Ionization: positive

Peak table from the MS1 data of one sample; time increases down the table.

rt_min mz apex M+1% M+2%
17.71 661.650 4.6e1 - -
17.71 532.482 4.6e1 - -
17.71 716.698 3.7e1 - -
17.71 719.708 2.9e1 - -
17.71 657.609 2.8e1 - -
17.71 105.958 2.3e1 - -
17.71 1043.805 1.4e1 - -
17.72 652.678 6.6e1 - -
17.72 579.556 6.2e1 - -
17.72 633.616 5.2e1 - -
17.72 523.499 4.8e1 - -
17.72 561.508 4.7e1 - -
17.72 598.624 4.0e1 - -
17.72 615.561 3.8e1 - -
17.72 541.553 3.3e1 - -
17.72 685.656 2.3e1 - -
17.72 692.690 5.7e1 - -
17.72 870.787 4.3e1 - -
17.72 668.625 4.1e1 - -
17.72 687.638 3.6e1 - -
17.72 726.685 3.3e1 - -
17.72 1210.738 2.3e1 - -
17.72 500.530 2.2e1 - -
17.72 481.446 1.4e1 - -
17.73 593.575 6.6e1 - -
17.73 690.692 6.3e1 - -
17.73 496.482 5.3e1 - -
17.73 617.576 5.1e1 - -
17.73 586.543 5.1e1 - -
17.73 589.536 5.0e1 - -
17.73 728.711 3.9e1 - -
17.73 518.472 3.6e1 - -
17.73 698.653 3.6e1 - -
17.73 659.629 3.5e1 - -
17.73 556.584 3.5e1 - -
17.73 742.714 2.7e1 - -
17.73 1013.837 2.3e1 - -
17.73 663.472 2.3e1 - -
17.73 567.890 2.3e1 - -
17.73 326.871 1.8e1 - -
17.73 130.087 1.4e1 - -
17.74 522.495 6.8e1 - -
17.74 688.670 6.7e1 - -
17.74 718.718 4.8e1 - -
17.74 506.466 4.6e1 - -
17.74 645.622 4.0e1 - -
17.74 487.375 2.7e1 - -
17.75 563.528 6.9e1 - -
17.75 647.625 6.5e1 - -
17.75 560.511 6.3e1 - -
17.75 631.596 5.8e1 - -
17.75 686.660 5.7e1 - -
17.75 677.667 5.0e1 - -
17.75 741.867 4.9e1 - -
17.75 587.532 4.9e1 - -
17.75 539.532 4.7e1 - -
17.75 494.466 4.3e1 - -
17.75 421.328 3.8e1 - -
17.75 643.586 3.7e1 - -
17.75 129.988 3.6e1 - -
17.75 521.486 3.0e1 - -
17.75 671.617 3.0e1 - -
17.75 468.449 2.2e1 - -
17.75 530.847 2.1e1 - -
17.75 515.424 1.6e1 - -
17.76 534.505 6.5e1 - -
17.76 591.567 6.3e1 - -
17.76 546.500 5.7e1 - -
17.76 597.608 4.8e1 - -
17.76 570.599 3.9e1 - -
17.76 685.641 3.4e1 - -
17.76 466.434 2.6e1 - -
17.77 642.592 6.8e1 - -
17.77 553.546 6.2e1 - -
17.77 510.502 6.0e1 50 -
17.77 600.553 5.8e1 - -
17.77 572.520 5.3e1 - -
17.77 569.575 4.3e1 - -
17.77 523.508 4.2e1 - -
17.77 533.481 3.9e1 - -
17.77 585.510 3.6e1 - -
17.77 406.333 3.2e1 - -
17.77 605.580 6.9e1 - -
17.77 579.565 6.8e1 - -
17.77 551.530 6.1e1 - -
17.77 702.687 5.6e1 - -
17.77 508.481 5.5e1 - -
17.77 708.737 2.9e1 - -
17.78 678.682 6.4e1 - -
17.78 520.479 6.1e1 - -
17.78 698.658 4.1e1 - -
17.78 498.501 3.8e1 - -
17.78 514.544 3.6e1 - -
17.79 690.684 7.1e1 - -
17.80 715.700 2.8e1 - -
17.81 463.806 3.7e1 - -
17.82 121.959 6.7e1 - -
17.82 417.813 5.2e1 - -
17.82 104.510 4.7e1 - -
17.82 183.964 4.7e1 - -
17.82 363.797 3.4e1 - -
17.83 272.890 6.8e1 - -
17.83 139.925 5.2e1 - -
17.83 359.812 2.6e1 - -
17.83 126.969 7.1e1 - -
17.83 148.968 1.9e1 - -
17.84 287.888 6.8e1 - -
17.84 103.956 2.0e1 - -
17.85 254.913 4.7e1 - -
17.86 163.990 3.4e1 - -
17.86 256.891 3.3e1 - -
17.86 153.983 3.3e1 - -
17.87 282.909 6.5e1 - -
17.88 122.967 2.1e1 - -
17.88 110.520 5.6e1 - -
17.88 253.908 2.1e1 - -
17.89 277.862 4.3e1 - -
17.89 117.937 2.9e1 - -
17.89 129.951 2.6e1 - -
17.89 125.963 2.1e1 - -
17.89 318.889 1.7e1 - -
17.89 393.793 1.3e1 - -
17.90 156.968 5.9e1 - -
17.90 201.978 5.2e1 - -
17.90 160.957 2.7e1 - -
17.90 175.951 1.7e1 - -
17.91 112.960 6.4e1 - -
17.91 299.902 6.3e1 - -
17.91 262.864 2.8e1 - -
17.91 176.969 2.6e1 - -
17.91 291.860 2.4e1 - -
17.92 408.786 6.9e1 - -
17.92 122.964 1.8e1 - -
17.93 169.978 6.9e1 - -
17.94 263.864 3.8e1 - -
17.94 644.615 1.3e1 - -
17.94 414.749 5.9e1 - -
17.94 109.020 2.5e1 - -
17.94 405.794 1.6e1 - -
17.94 148.471 1.5e1 - -
17.95 134.474 3.0e1 - -
17.95 206.434 1.7e1 - -
17.95 173.953 1.6e1 - -
17.95 194.920 1.6e1 - -
17.96 171.996 6.7e1 - -
17.96 275.894 4.6e1 - -
17.96 223.912 3.7e1 - -
17.96 173.950 1.6e1 - -
17.96 402.835 1.5e1 - -
17.96 454.771 1.2e1 - -
17.97 210.926 5.8e1 - -
17.97 426.848 3.1e1 - -
17.97 249.383 2.6e1 - -
17.97 103.956 1.4e1 - -
17.97 648.675 1.3e1 - -
17.98 338.845 6.9e1 - -
17.98 185.961 6.2e1 - -
17.98 415.758 3.3e1 - -
17.98 125.471 2.7e1 - -
17.99 133.971 2.5e1 - -
17.99 456.771 2.1e1 - -
17.99 652.661 1.5e1 - -
17.99 386.832 7.1e1 - -
17.99 305.864 5.7e1 - -
17.99 171.992 5.5e1 - -
17.99 117.935 2.9e1 - -
17.99 152.999 1.5e1 - -
17.99 206.929 1.5e1 - -
17.99 403.804 1.2e1 - -
18.00 386.838 5.0e1 - -
18.00 459.737 2.5e1 - -
18.00 605.653 1.8e1 - -
18.01 165.448 5.6e1 - -
18.01 185.918 2.2e1 - -
18.02 303.883 4.1e1 - -
18.02 332.879 2.3e1 - -
18.02 124.959 1.5e1 - -
18.02 151.948 1.4e1 - -
18.02 140.997 1.4e1 - -
18.02 129.956 1.2e1 - -
18.03 115.965 4.7e1 - -
18.03 300.892 2.1e1 - -
18.03 153.947 1.6e1 - -
18.04 293.847 7.0e1 - -
18.04 143.960 4.7e1 - -
18.04 350.872 3.5e1 - -
18.04 127.455 1.6e1 - -
18.05 174.453 1.4e1 - -
18.05 156.974 3.3e1 - -
18.05 134.474 1.9e1 - -
18.06 361.807 1.3e1 - -
18.07 410.773 3.9e1 - -
18.07 125.472 2.0e1 - -
18.08 259.891 3.9e1 - -
18.08 309.846 1.7e1 - -
18.08 439.767 1.2e1 - -
18.09 103.962 1.6e1 - -
18.09 569.682 1.2e1 - -
18.10 318.802 1.3e1 - -
18.10 109.018 1.3e1 - -
